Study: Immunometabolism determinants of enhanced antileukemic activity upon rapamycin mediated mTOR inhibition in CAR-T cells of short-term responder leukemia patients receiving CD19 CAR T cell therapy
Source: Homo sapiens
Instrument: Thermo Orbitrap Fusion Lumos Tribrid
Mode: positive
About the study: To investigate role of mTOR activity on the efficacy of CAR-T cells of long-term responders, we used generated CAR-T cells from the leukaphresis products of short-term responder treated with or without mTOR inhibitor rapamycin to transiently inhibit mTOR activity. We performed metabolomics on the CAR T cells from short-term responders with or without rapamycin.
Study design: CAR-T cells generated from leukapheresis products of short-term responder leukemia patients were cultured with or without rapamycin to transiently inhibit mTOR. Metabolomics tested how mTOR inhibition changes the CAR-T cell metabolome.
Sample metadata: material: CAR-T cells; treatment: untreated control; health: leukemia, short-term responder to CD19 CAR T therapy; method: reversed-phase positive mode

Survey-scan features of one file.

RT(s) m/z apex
935 347.2254 6.5e5
935 221.1173 6.4e5
936 1001.2869 2.2e6
936 113.0596 1.4e6
936 366.2486 1.3e6
936 251.1642 1.2e6
936 329.1956 9.4e5
936 540.4989 7.1e5
936 355.2113 7.1e5
936 479.4094 6.6e5
936 342.2275 6.1e5
936 716.5523 1.4e6
936 127.0753 8.2e5
936 512.4317 8.0e5
936 131.0702 8.0e5
936 332.2433 7.0e5
936 455.2645 6.1e5
936 283.1904 5.3e5
936 524.3070 5.3e5
936 267.1955 5.3e5
937 378.2123 1.8e6
937 304.1757 1.6e6
937 378.2487 1.4e6
937 122.1001 1.3e6
937 239.1644 9.9e5
937 372.2380 9.3e5
937 522.3273 9.1e5
937 510.2910 7.9e5
937 552.3382 7.3e5
937 223.0638 6.5e5
937 376.2695 5.9e5
937 306.1914 2.1e6
937 390.2488 2.0e6
937 460.2908 1.4e6
937 382.2436 1.2e6
937 416.2645 1.1e6
937 346.1859 9.7e5
937 402.2852 9.0e5
937 416.2277 8.2e5
937 506.3323 7.7e5
937 488.3221 7.3e5
937 383.2433 7.0e5
937 258.1699 6.5e5
937 397.3312 6.3e5
937 522.2910 5.9e5
937 393.2664 5.8e5
937 514.4101 5.6e5
938 672.5263 1.8e6
938 410.2387 1.5e6
938 434.2749 1.4e6
938 123.1167 1.4e6
938 448.2542 1.2e6
938 337.2032 8.1e5
938 338.2175 7.4e5
938 267.1211 7.4e5
938 301.1647 7.1e5
938 215.1277 7.0e5
938 467.3013 6.6e5
938 498.4153 5.7e5
938 123.1023 5.1e5
938 423.2757 4.8e5
938 339.1415 1.0e6
938 453.2097 1.0e6
938 424.2544 9.1e5
938 485.2729 8.1e5
938 351.2167 8.0e5
938 535.3982 8.0e5
938 386.2537 7.9e5
938 467.2255 7.8e5
938 409.1841 7.7e5
938 464.2489 7.7e5
938 430.2438 7.7e5
938 575.3038 7.2e5
938 446.2386 6.9e5
938 460.2546 6.7e5
938 518.2967 4.9e5
938 137.1325 4.9e5
939 415.1941 1.6e6
939 353.1573 1.6e6
939 236.1300 1.5e6
939 450.2699 1.5e6
939 149.6061 1.4e6
939 473.2356 1.4e6
939 352.1967 1.2e6
939 462.3064 1.1e6
939 482.2959 1.1e6
939 450.3064 1.0e6
939 307.1905 8.9e5
939 477.2303 8.4e5
939 490.3013 7.9e5
939 481.2791 7.6e5
939 399.2377 7.6e5
939 573.2881 7.2e5
939 157.0859 7.2e5
939 445.2411 6.9e5
939 190.0008 6.9e5
939 930.6055 6.2e5
939 505.3868 6.2e5
939 458.2749 5.9e5
939 362.2539 5.9e5
939 471.2574 5.9e5
939 536.3430 5.8e5
940 394.2436 1.6e6
940 685.4354 1.6e6
940 494.2961 1.4e6
940 466.2646 1.3e6
940 471.2200 1.2e6
940 282.2217 1.2e6
940 357.1521 1.1e6
940 401.1784 1.1e6
940 371.1677 1.1e6
940 481.2412 9.5e5
940 423.1993 9.4e5
940 469.2412 9.3e5
940 437.2151 8.8e5
940 427.1943 8.6e5
940 453.2472 8.1e5
940 463.3770 7.5e5
940 533.2566 7.4e5
940 395.1679 7.3e5
940 393.2296 7.0e5
940 458.3843 6.6e5
940 439.2706 6.3e5
940 161.0961 6.3e5
940 517.3869 6.3e5
940 496.3117 6.3e5
940 448.2907 1.6e6
940 418.2802 1.0e6
940 794.5689 6.6e5
940 406.2070 6.2e5
941 353.2667 1.9e6
941 331.2844 1.7e6
941 149.6188 1.4e6
941 188.0005 1.4e6
941 390.2123 1.2e6
941 524.4515 9.9e5
941 239.2371 7.4e5
941 426.2325 7.3e5
941 497.2359 6.7e5
941 536.3062 5.1e5
941 345.1520 9.4e5
941 381.2279 9.1e5
941 480.2804 8.8e5
941 534.3274 8.0e5
941 429.2099 7.3e5
941 489.2306 7.1e5
941 366.2121 6.9e5
941 531.2774 6.5e5
941 468.2803 5.7e5
941 539.2828 5.4e5
941 181.0860 5.3e5
942 457.3500 1.7e6
942 408.2230 1.5e6
942 410.2751 1.3e6
942 446.2751 1.3e6
942 454.2648 1.2e6
942 462.2700 1.2e6
942 309.1312 1.1e6
942 353.2341 1.1e6
942 398.2387 1.0e6
942 417.2099 9.8e5
942 422.2388 9.8e5
942 452.2492 9.7e5
942 413.1785 9.7e5
942 432.2958 9.5e5
942 484.4361 9.2e5
942 413.2157 8.7e5
942 279.1587 8.6e5
942 501.3761 8.3e5
942 470.2596 7.7e5
942 423.2366 7.6e5
942 1147.3252 7.5e5
942 409.2597 7.5e5
942 444.2956 7.1e5
942 369.1518 7.1e5
942 459.2575 6.8e5
942 411.2375 6.6e5
942 484.3116 6.4e5
942 485.2357 5.9e5
942 100.0139 5.3e5
942 405.2668 5.3e5
943 403.1940 2.2e6
943 348.2017 2.0e6
943 459.2201 1.8e6
943 436.3998 1.2e6
943 140.9957 1.1e6
943 480.4259 1.1e6
943 426.2700 1.1e6
943 133.1011 1.1e6
943 492.2804 1.0e6
943 364.1967 9.9e5
943 413.3243 9.8e5
943 365.1944 9.8e5
943 151.0754 9.0e5
943 541.2988 8.8e5
943 207.1380 8.6e5
943 515.2462 8.4e5
943 506.2960 8.0e5
943 495.2571 7.2e5
943 478.2648 7.2e5
943 515.2833 6.5e5
943 365.1573 6.3e5
943 470.3841 6.1e5
943 512.3066 5.0e5
943 422.2751 1.4e6
943 316.1755 1.3e6
943 461.3608 1.2e6
943 332.1705 1.1e6
943 260.1493 1.1e6
943 239.1491 1.0e6
943 434.2386 1.0e6
943 556.4580 8.1e5
943 529.2623 7.8e5
943 299.1856 7.4e5
943 393.2660 6.8e5
943 243.1228 6.7e5
943 703.2132 6.6e5
943 438.3791 6.5e5
943 347.2255 6.4e5
943 532.3116 6.3e5
943 400.2691 6.1e5
943 313.2010 6.0e5
943 191.1067 5.9e5
943 301.1649 5.9e5
944 438.2699 1.8e6
944 155.1066 1.6e6
944 478.3011 1.5e6
944 476.2856 1.4e6
944 456.4048 1.3e6
944 253.1799 1.2e6
944 178.2858 1.1e6
944 292.1758 9.7e5
944 391.3418 9.7e5
944 482.4213 7.6e5
944 420.2231 7.3e5
944 364.3422 1.4e6
944 474.3063 6.3e5
944 272.1858 5.3e5
945 520.1395 2.1e6
945 299.0620 1.9e6
945 503.1076 1.5e6
945 308.0261 1.0e6
945 383.2431 8.7e5
945 302.1600 5.6e5
945 285.1322 5.0e5
946 559.1312 1.8e6
946 297.0827 1.7e6
946 281.0510 1.4e6
946 429.0887 1.2e6
946 122.1006 1.2e6
946 322.0777 1.0e6
946 224.0632 8.7e5
946 225.0608 8.2e5
946 279.2318 7.9e5
946 852.2336 1.2e6
946 125.0903 9.5e5
946 214.2529 8.2e5
946 510.4514 5.2e5
946 454.4257 5.1e5
947 290.1965 9.8e5
947 854.2309 6.9e5
947 200.2374 6.2e5
947 146.9839 4.8e5
947 178.2881 1.1e6
947 221.1175 7.0e5
947 271.1903 6.1e5
947 465.2469 5.8e5
947 166.0862 5.7e5
947 384.3471 5.3e5
948 136.1121 1.6e6
948 181.1224 1.4e6
948 402.2488 1.4e6
948 330.2276 1.2e6
948 465.3938 8.1e5
948 480.2804 7.2e5
948 301.1647 7.1e5
948 149.1325 6.3e5
948 180.1019 6.2e5
948 143.9590 6.2e5
948 446.2388 5.2e5
948 806.5680 4.8e5
948 185.1174 4.8e5
949 853.2329 9.4e5
949 464.2489 6.7e5
949 289.1648 6.2e5
949 293.1366 6.2e5
949 111.0440 5.9e5
949 437.2150 4.5e5
949 414.2486 4.2e5
949 582.5090 4.2e5
949 388.2695 1.1e6
949 339.2893 7.2e5
949 368.2278 5.2e5
949 197.1537 4.8e5
950 726.4860 7.1e5
950 480.3168 6.7e5
950 288.1808 1.5e6
950 209.1536 8.0e5
950 286.2015 7.0e5
950 851.2518 6.9e5
950 248.1702 6.6e5
950 532.3119 6.2e5
950 307.1908 5.5e5
950 761.5846 5.4e5
950 374.2900 5.3e5
951 122.0994 1.8e6
951 141.0910 1.6e6
951 262.1650 8.8e5
951 405.2670 6.6e5
951 327.2168 6.6e5
951 179.1431 6.1e5
951 124.1031 5.8e5
951 191.1431 5.7e5
951 181.0861 5.6e5
951 400.2693 5.0e5
952 269.1748 1.1e6
952 375.3620 6.1e5
952 393.3730 1.2e6
952 255.1955 7.8e5
952 554.4782 7.6e5
952 492.3168 7.2e5
952 1220.3437 6.0e5
952 629.1957 5.8e5
952 455.2649 5.5e5
952 203.2200 4.7e5
952 449.2923 4.4e5
953 392.2644 2.1e6
953 358.2225 1.1e6
953 344.2067 1.1e6
953 952.3000 9.7e5
953 351.3259 6.7e5
953 161.0961 6.5e5
953 402.2851 6.3e5
953 536.3069 5.8e5
953 377.2361 5.2e5
953 265.2162 5.1e5
953 444.2589 4.5e5
953 316.2120 1.2e6
953 332.2432 9.1e5
953 542.4783 6.2e5
953 340.3574 5.7e5
953 297.2063 4.2e5
954 360.2018 1.4e6
954 598.5046 5.7e5
954 347.2257 5.4e5
954 372.2015 5.1e5
954 300.2536 4.9e5
954 123.0935 4.4e5
954 700.5720 8.2e5
954 427.3977 6.3e5
954 512.4317 6.0e5
954 287.1487 5.8e5
954 272.1858 5.7e5
954 166.0862 5.1e5
954 340.1965 4.6e5
954 354.2849 4.3e5
955 705.3291 1.5e6
955 444.4049 1.2e6
955 627.2847 9.7e5
955 228.1960 8.1e5
955 192.1019 7.1e5
955 226.1803 6.5e5
955 339.2165 5.1e5
956 334.2225 2.1e6
956 109.1011 1.0e6
956 929.2668 9.8e5
956 454.4258 8.2e5
956 954.2996 7.2e5
956 276.1805 6.6e5
956 930.6061 6.4e5
956 488.2856 6.4e5
956 794.5685 6.3e5
956 416.2283 5.5e5
956 536.3431 5.5e5
956 221.1173 5.1e5
956 528.4624 4.6e5
956 498.4518 8.5e5
956 256.1544 8.5e5
956 520.3118 8.4e5
956 391.3571 8.0e5
956 194.1176 7.1e5
956 496.3118 7.0e5
956 311.2220 6.6e5
956 446.3113 6.0e5
956 321.2790 5.7e5
957 102.1277 1.4e6
957 319.1945 6.2e5
957 453.3946 1.2e6
957 318.2277 1.1e6
957 151.0866 1.1e6
957 504.3196 9.7e5
957 417.3730 8.9e5
957 477.4666 8.4e5
957 109.0648 7.4e5
957 550.3225 6.7e5
957 158.1539 6.5e5
957 467.3022 6.2e5
957 777.2330 6.1e5
957 169.1223 6.0e5
957 171.1492 5.9e5
